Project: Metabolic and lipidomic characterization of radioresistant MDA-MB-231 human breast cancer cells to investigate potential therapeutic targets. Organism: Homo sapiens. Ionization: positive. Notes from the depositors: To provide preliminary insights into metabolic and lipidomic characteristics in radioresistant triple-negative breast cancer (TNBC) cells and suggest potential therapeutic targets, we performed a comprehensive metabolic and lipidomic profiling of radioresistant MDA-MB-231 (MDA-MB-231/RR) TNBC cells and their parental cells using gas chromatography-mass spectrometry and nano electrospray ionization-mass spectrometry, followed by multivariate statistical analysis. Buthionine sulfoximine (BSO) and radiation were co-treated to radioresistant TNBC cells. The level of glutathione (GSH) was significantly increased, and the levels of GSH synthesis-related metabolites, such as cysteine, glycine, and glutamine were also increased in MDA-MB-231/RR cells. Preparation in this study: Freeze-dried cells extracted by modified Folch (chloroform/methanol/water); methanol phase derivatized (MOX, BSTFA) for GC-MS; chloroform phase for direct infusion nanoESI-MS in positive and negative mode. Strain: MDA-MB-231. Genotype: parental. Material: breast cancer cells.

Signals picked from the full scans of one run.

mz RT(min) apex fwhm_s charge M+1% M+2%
801.0 0.42 5.5e4 11 - - -
785.2 0.42 3.7e4 19 - - -
804.3 0.42 4.4e4 9 - - -
1010.3 0.42 4.5e4 3 - - -
786.2 0.43 8.6e4 2 - - -
1012.2 0.43 7.8e4 5 - - -
595.0 0.43 4.0e4 5 - - -
788.2 0.43 7.6e4 13 1 58 -
720.5 0.43 4.0e4 6 - - -
803.3 0.43 7.1e4 4 - - -
800.6 0.43 4.3e4 1 - - -
1010.5 0.43 5.8e4 3 - - -
785.6 0.44 4.5e4 4 - - -
1012.3 0.44 8.5e4 7 - - -
758.7 0.44 4.4e4 13 - - -
820.2 0.45 3.5e4 6 1 67 -
786.8 0.45 1.2e5 9 - - -
803.1 0.45 8.2e4 2 1 56 -
788.1 0.45 8.0e4 4 - - -
785.5 0.46 3.6e4 9 - - -
787.4 0.46 9.3e4 1 1 71 -
532.1 0.46 4.1e4 9 1 41 -
506.6 0.47 1.2e5 7 - - -
819.0 0.47 5.9e4 10 - - -
761.8 0.47 5.1e4 1 - - -
732.6 0.47 6.3e4 7 - - -
802.1 0.47 5.8e4 9 - - -
563.2 0.47 5.1e4 6 - - -
787.1 0.48 1.4e5 15 - - -
785.9 0.48 5.3e4 3 - - -
746.5 0.48 5.1e4 3 - - -
803.8 0.48 5.4e4 11 - - -
784.6 0.49 4.2e4 7 - - -
1010.3 0.49 4.0e4 5 - - -
1009.4 0.49 3.6e4 16 - - -
734.6 0.49 4.1e4 7 1 60 26
786.7 0.49 1.3e5 5 - - -
802.9 0.49 8.3e4 14 - - -
733.5 0.49 3.7e4 11 - - -
761.2 0.49 5.5e4 2 - - -
1012.6 0.50 7.8e4 3 - - -
594.8 0.50 3.7e4 9 - - -
784.6 0.50 3.9e4 4 - - -
802.8 0.50 6.9e4 2 - - -
746.5 0.51 3.8e4 9 - - -
788.9 0.51 5.9e4 5 - - -
1011.4 0.51 1.1e5 5 - - -
758.6 0.51 5.1e4 9 - - -
802.0 0.51 4.4e4 6 - - -
1011.3 0.51 1.0e5 4 - - -
563.1 0.52 5.3e4 8 - - -
758.7 0.52 5.1e4 6 - - -
819.3 0.52 5.8e4 5 1 68 -
720.4 0.52 4.4e4 9 - - -
789.5 0.52 3.8e4 7 - - -
1010.5 0.53 4.3e4 5 - - -
788.4 0.53 8.5e4 8 - - -
803.7 0.53 7.6e4 6 - - -
787.5 0.54 1.2e5 4 - - -
800.4 0.54 4.1e4 2 - - -
802.8 0.54 7.1e4 1 - - -
801.2 0.54 5.7e4 9 - - -
1012.2 0.55 7.8e4 8 - - -
820.3 0.55 4.3e4 8 - - -
761.5 0.55 7.2e4 15 - - -
818.5 0.55 5.0e4 4 - - -
804.2 0.55 4.0e4 1 - - -
578.8 0.56 4.2e4 7 - - -
594.8 0.56 4.3e4 4 - - -
578.4 0.56 3.9e4 9 - - -
788.6 0.57 6.4e4 4 - - -
507.6 0.57 5.5e4 5 - - -
785.7 0.57 4.8e4 8 - - -
1011.3 0.57 1.1e5 8 - - -
788.0 0.57 7.8e4 4 - - -
506.6 0.58 1.2e5 4 - - -
802.6 0.58 5.8e4 4 - - -
786.6 0.58 1.2e5 2 - - -
800.4 0.58 5.0e4 6 - - -
563.2 0.58 5.0e4 7 - - -
784.6 0.58 4.0e4 7 - - -
610.8 0.58 3.9e4 20 - - -
758.1 0.58 3.7e4 1 - - -
800.8 0.58 6.0e4 7 - - -
732.6 0.59 7.1e4 7 - - -
1010.7 0.59 7.0e4 4 - - -
758.8 0.59 4.7e4 11 - - -
720.4 0.59 3.8e4 6 - - -
787.1 0.60 1.3e5 3 - - -
819.2 0.60 5.9e4 6 - - -
746.7 0.60 3.7e4 5 - - -
787.6 0.60 1.2e5 9 - - -
594.8 0.60 3.5e4 7 - - -
761.6 0.60 6.8e4 7 - - -
819.7 0.60 3.9e4 3 - - -
784.6 0.60 3.7e4 11 - - -
800.7 0.61 5.4e4 3 - - -
801.9 0.61 4.7e4 9 - - -
595.0 0.61 3.8e4 7 - - -
786.6 0.61 1.1e5 3 - - -
802.3 0.61 5.4e4 5 - - -
507.6 0.62 4.4e4 3 - - -
1013.8 0.62 3.6e4 3 - - -
1010.0 0.62 3.5e4 1 - - -
787.3 0.62 1.2e5 2 - - -
818.9 0.62 5.8e4 8 - - -
818.4 0.63 4.7e4 8 - - -
732.6 0.63 6.5e4 4 - - -
759.9 0.63 3.9e4 2 - - -
808.6 0.63 3.5e4 7 - - -
786.9 0.64 1.3e5 5 - - -
734.6 0.64 4.3e4 4 - - -
1012.4 0.64 9.0e4 9 - - -
578.9 0.64 4.0e4 6 - - -
787.5 0.64 1.2e5 6 - - -
1011.4 0.65 1.1e5 7 1 90 -
507.6 0.65 6.1e4 9 - - -
800.8 0.65 4.9e4 1 - - -
788.5 0.65 6.9e4 3 - - -
758.7 0.65 3.9e4 6 - - -
1011.6 0.66 9.5e4 1 - - -
803.5 0.66 7.4e4 4 - - -
563.1 0.66 5.9e4 10 - - -
762.0 0.66 4.1e4 2 1 62 -
506.6 0.66 1.2e5 10 - - -
801.1 0.66 5.6e4 15 - - -
819.6 0.66 3.7e4 4 - - -
1010.9 0.67 7.3e4 1 - - -
800.4 0.67 5.3e4 4 - - -
1013.4 0.67 4.9e4 12 - - -
785.9 0.67 3.9e4 5 - - -
1010.4 0.67 4.1e4 4 - - -
803.2 0.68 8.1e4 8 1 60 -
819.1 0.68 5.2e4 4 - - -
802.0 0.68 4.8e4 10 - - -
720.5 0.68 4.5e4 5 - - -
758.7 0.68 4.2e4 10 - - -
595.0 0.68 4.0e4 6 - - -
733.5 0.68 3.8e4 8 - - -
563.3 0.68 4.3e4 2 - - -
788.2 0.69 7.7e4 2 - - -
786.2 0.69 7.0e4 1 - - -
819.2 0.69 5.8e4 7 - - -
720.8 0.69 3.7e4 2 - - -
578.6 0.69 3.6e4 9 - - -
788.2 0.69 8.2e4 9 - - -
768.5 0.69 3.5e4 3 1 33 -
788.8 0.70 5.7e4 4 - - -
1009.2 0.70 4.1e4 3 - - -
760.5 0.70 1.2e5 8 1 46 -
803.1 0.70 7.7e4 5 - - -
800.7 0.70 5.7e4 11 - - -
507.7 0.70 4.6e4 2 - - -
786.6 0.70 1.2e5 5 - - -
720.5 0.70 3.7e4 4 - - -
785.0 0.70 3.6e4 8 - - -
1012.7 0.71 7.5e4 1 - - -
787.1 0.71 1.5e5 9 - - -
802.6 0.71 6.2e4 2 - - -
804.0 0.71 5.7e4 17 - - -
746.4 0.71 3.8e4 2 1 55 -
761.2 0.72 4.1e4 2 - - -
720.4 0.73 4.2e4 7 - - -
785.9 0.73 5.6e4 1 - - -
800.4 0.73 4.4e4 2 - - -
1012.5 0.73 7.5e4 7 - - -
746.6 0.73 3.7e4 9 1 62 -
786.8 0.74 1.2e5 1 - - -
788.5 0.74 6.6e4 3 - - -
818.8 0.74 5.1e4 3 - - -
595.0 0.74 3.5e4 3 - - -
761.5 0.74 6.6e4 14 - - -
760.0 0.74 5.2e4 1 - - -
819.6 0.75 4.9e4 3 - - -
759.2 0.75 4.1e4 9 - - -
734.5 0.75 3.9e4 5 1 43 -
787.9 0.75 7.7e4 3 - - -
803.9 0.75 5.4e4 7 - - -
611.0 0.75 3.6e4 6 1 61 -
732.5 0.75 6.2e4 4 - - -
803.0 0.76 8.3e4 8 - - -
1009.4 0.76 4.3e4 6 - - -
506.6 0.76 1.1e5 2 - - -
787.6 0.76 9.2e4 1 - - -
1012.4 0.76 8.1e4 8 - - -
563.2 0.76 6.2e4 9 - - -
1010.6 0.76 5.7e4 3 - - -
818.8 0.76 5.2e4 4 - - -
594.9 0.77 4.0e4 4 - - -
784.7 0.77 4.5e4 6 - - -
758.8 0.77 4.6e4 5 - - -
733.6 0.77 4.1e4 2 - - -
803.7 0.77 4.6e4 2 - - -
1011.3 0.78 1.3e5 8 - - -
820.2 0.78 4.6e4 8 1 54 -
819.0 0.78 5.1e4 4 - - -
1013.4 0.79 5.3e4 7 - - -
746.5 0.79 3.9e4 12 - - -
761.1 0.79 5.3e4 2 - - -
506.6 0.80 1.1e5 2 - - -
758.5 0.80 4.3e4 5 - - -
1011.4 0.80 1.1e5 10 1 77 -
732.5 0.80 7.3e4 13 - - -
761.7 0.80 5.6e4 2 1 59 -
784.6 0.80 4.0e4 2 - - -
1013.3 0.81 4.9e4 4 - - -
819.4 0.81 4.3e4 2 - - -
801.0 0.81 5.6e4 15 - - -
787.2 0.81 1.2e5 5 - - -
562.8 0.81 3.8e4 1 - - -
1009.0 0.82 3.6e4 2 - - -
801.6 0.82 4.9e4 8 - - -
802.9 0.82 8.5e4 7 - - -
733.5 0.82 3.8e4 5 - - -
787.6 0.83 8.6e4 3 - - -
507.6 0.83 5.2e4 6 - - -
720.5 0.83 4.4e4 5 - - -
594.9 0.83 4.1e4 8 - - -
818.2 0.83 3.6e4 6 - - -
786.6 0.84 1.3e5 11 - - -
761.2 0.84 4.2e4 0 - - -
895.7 0.84 3.6e4 9 - - -
802.2 0.84 5.1e4 6 - - -
804.2 0.84 4.5e4 4 - - -
758.5 0.84 4.3e4 3 - - -
506.6 0.84 1.2e5 2 - - -
818.6 0.84 5.2e4 2 - - -
788.3 0.85 7.7e4 4 - - -
578.7 0.85 4.1e4 6 1 56 -
759.2 0.85 3.7e4 6 - - -
1013.9 0.85 3.6e4 2 - - -
818.7 0.86 5.2e4 10 - - -
1013.4 0.86 4.6e4 4 - - -
761.2 0.86 5.2e4 1 - - -
801.1 0.86 5.3e4 6 - - -
758.8 0.86 4.4e4 6 - - -
578.6 0.86 3.7e4 11 - - -
787.8 0.86 9.8e4 7 - - -
803.2 0.86 9.0e4 7 - - -
786.1 0.87 6.4e4 4 - - -
804.7 0.87 3.9e4 5 - - -
1010.8 0.87 6.6e4 4 - - -
720.4 0.87 4.1e4 6 - - -
594.9 0.87 4.1e4 5 - - -
532.2 0.87 3.7e4 2 - - -
761.7 0.87 5.8e4 1 - - -
1011.6 0.88 1.2e5 9 - - -
804.2 0.88 5.2e4 8 1 45 -
789.7 0.88 3.6e4 7 - - -
506.6 0.89 1.3e5 4 - - -
758.2 0.89 4.1e4 4 - - -
801.6 0.89 3.6e4 4 - - -
802.6 0.89 7.5e4 6 - - -
761.9 0.89 4.2e4 2 - - -
733.4 0.89 3.7e4 0 - - -
720.8 0.90 3.7e4 1 - - -
788.1 0.90 8.0e4 10 - - -
761.4 0.90 7.1e4 3 - - -
819.2 0.90 5.4e4 7 - - -
563.2 0.90 5.0e4 8 - - -
786.8 0.90 1.3e5 8 1 76 -
785.8 0.90 4.9e4 9 - - -
800.7 0.91 5.2e4 5 - - -
758.5 0.91 4.9e4 3 - - -
802.8 0.91 8.5e4 5 - - -
760.6 0.91 1.3e5 22 - - -
758.6 0.91 4.5e4 7 - - -
703.4 0.91 3.9e4 1 - - -
1012.4 0.91 9.4e4 7 - - -
1012.0 0.91 8.2e4 2 - - -
819.1 0.92 6.1e4 10 - - -
594.9 0.92 4.0e4 3 - - -
1011.3 0.92 1.2e5 7 - - -
1013.1 0.92 4.6e4 3 1 67 -
784.8 0.93 4.2e4 16 - - -
1010.5 0.93 4.6e4 4 - - -
1011.6 0.93 8.8e4 0 - - -
786.6 0.93 1.3e5 3 - - -
803.2 0.93 7.9e4 4 - - -
1010.3 0.93 3.6e4 4 - - -
789.4 0.94 4.5e4 11 - - -
801.6 0.94 5.6e4 13 - - -
507.6 0.94 5.0e4 6 - - -
787.1 0.95 1.1e5 1 - - -
594.9 0.95 3.7e4 10 - - -
1012.8 0.95 6.6e4 6 1 81 -
801.5 0.95 4.0e4 2 - - -
820.3 0.95 3.9e4 5 - - -
787.1 0.96 1.3e5 8 - - -
787.7 0.96 8.6e4 5 - - -
786.2 0.96 7.4e4 1 - - -
761.5 0.96 6.6e4 5 - - -
804.0 0.96 5.7e4 15 - - -
802.8 0.96 7.3e4 3 - - -
804.4 0.96 4.8e4 4 - - -
804.7 0.96 3.9e4 3 - - -
720.4 0.96 4.5e4 5 - - -
746.5 0.96 3.8e4 7 - - -
803.0 0.97 8.6e4 12 - - -
800.3 0.98 3.7e4 3 - - -
788.2 0.98 7.8e4 6 - - -
1013.2 0.98 5.2e4 5 1 56 -
1011.6 0.98 1.2e5 5 - - -
733.5 0.98 3.5e4 8 - - -
786.6 0.98 1.3e5 4 - - -
800.5 0.98 5.1e4 3 - - -
787.3 0.99 1.1e5 3 - - -
506.6 0.99 1.2e5 4 - - -
784.2 0.99 3.5e4 1 - - -
563.2 0.99 5.4e4 5 - - -
507.6 0.99 5.6e4 3 - - -
720.5 0.99 4.1e4 5 - - -
761.5 1.00 6.2e4 5 - - -
1009.3 1.00 3.8e4 9 - - -
800.8 1.00 5.9e4 5 - - -
1011.2 1.00 1.0e5 2 - - -
819.5 1.01 4.6e4 4 - - -
1013.8 1.01 3.6e4 1 - - -
610.7 1.01 3.6e4 4 - - -
758.7 1.01 4.4e4 12 - - -
819.1 1.02 5.8e4 10 - - -
578.5 1.02 3.6e4 8 - - -
803.3 1.02 7.2e4 6 - - -
532.2 1.03 4.1e4 8 - - -
802.7 1.03 6.5e4 1 1 71 -
785.0 1.03 4.4e4 20 - - -
732.6 1.03 7.1e4 6 - - -
786.1 1.03 5.8e4 1 - - -
1010.4 1.04 4.8e4 9 - - -
746.5 1.04 3.6e4 6 1 55 -
804.0 1.04 5.6e4 13 - - -
1012.2 1.04 8.7e4 6 1 52 -
746.6 1.04 3.7e4 2 1 42 -
801.0 1.05 5.9e4 9 - - -
818.1 1.05 3.5e4 5 - - -
563.2 1.05 5.2e4 9 - - -
802.3 1.05 5.8e4 7 - - -
801.5 1.05 4.5e4 4 - - -
734.5 1.05 3.8e4 6 - - -
787.1 1.05 1.3e5 10 - - -
786.3 1.05 7.9e4 1 - - -
720.4 1.05 3.9e4 4 - - -
594.9 1.05 3.5e4 9 - - -
802.7 1.06 6.0e4 2 - - -
1011.3 1.06 1.2e5 16 - - -
787.7 1.06 9.6e4 7 - - -
895.5 1.06 4.0e4 4 - - -
1009.3 1.06 3.6e4 7 - - -
784.7 1.06 4.5e4 9 - - -
820.1 1.06 3.9e4 5 - - -
804.1 1.07 5.3e4 9 - - -
507.6 1.07 5.1e4 4 - - -
818.6 1.07 4.8e4 7 - - -
804.3 1.07 5.0e4 2 - - -
720.6 1.07 3.7e4 2 - - -
1012.0 1.07 1.0e5 10 - - -
1012.5 1.07 9.7e4 7 - - -
506.6 1.08 1.3e5 25 - - -
733.6 1.08 3.9e4 6 - - -
593.1 1.08 3.5e4 3 - - -
563.1 1.08 5.1e4 9 - - -
786.1 1.09 5.3e4 1 - - -
507.6 1.09 5.7e4 4 1 46 -
800.5 1.09 4.9e4 9 - - -
1010.9 1.09 6.9e4 3 - - -
788.7 1.09 4.5e4 1 - - -
819.3 1.09 5.0e4 6 - - -
761.2 1.09 4.8e4 1 - - -
1013.6 1.09 4.0e4 3 - - -
802.2 1.09 5.2e4 5 - - -
1013.1 1.10 4.7e4 4 - - -
820.1 1.10 4.1e4 7 - - -
506.7 1.10 1.1e5 1 - - -
720.5 1.10 4.4e4 4 1 54 -
761.5 1.10 7.0e4 8 - - -
732.5 1.11 7.1e4 6 - - -
762.4 1.11 3.6e4 9 - - -
1012.2 1.11 9.9e4 9 - - -
819.0 1.11 5.7e4 8 - - -
758.5 1.12 5.1e4 10 - - -
1010.7 1.12 7.2e4 2 - - -
760.5 1.13 1.4e5 7 - - -
1011.5 1.13 1.1e5 6 - - -
818.3 1.13 3.8e4 2 - - -
563.4 1.13 5.0e4 2 1 52 -
800.9 1.13 5.3e4 4 - - -
1011.8 1.13 8.0e4 1 - - -
804.4 1.14 4.3e4 2 - - -
787.9 1.14 8.2e4 5 - - -
594.9 1.14 4.1e4 7 - - -
785.0 1.14 4.0e4 9 - - -
786.6 1.15 1.2e5 15 - - -
802.6 1.15 6.9e4 7 - - -
1012.4 1.15 7.9e4 4 1 66 -
759.9 1.16 5.2e4 3 - - -
507.8 1.16 3.6e4 1 - - -
1013.4 1.16 5.4e4 8 - - -
804.0 1.16 5.0e4 7 - - -
746.6 1.16 3.7e4 7 - - -
1011.0 1.17 8.3e4 1 - - -
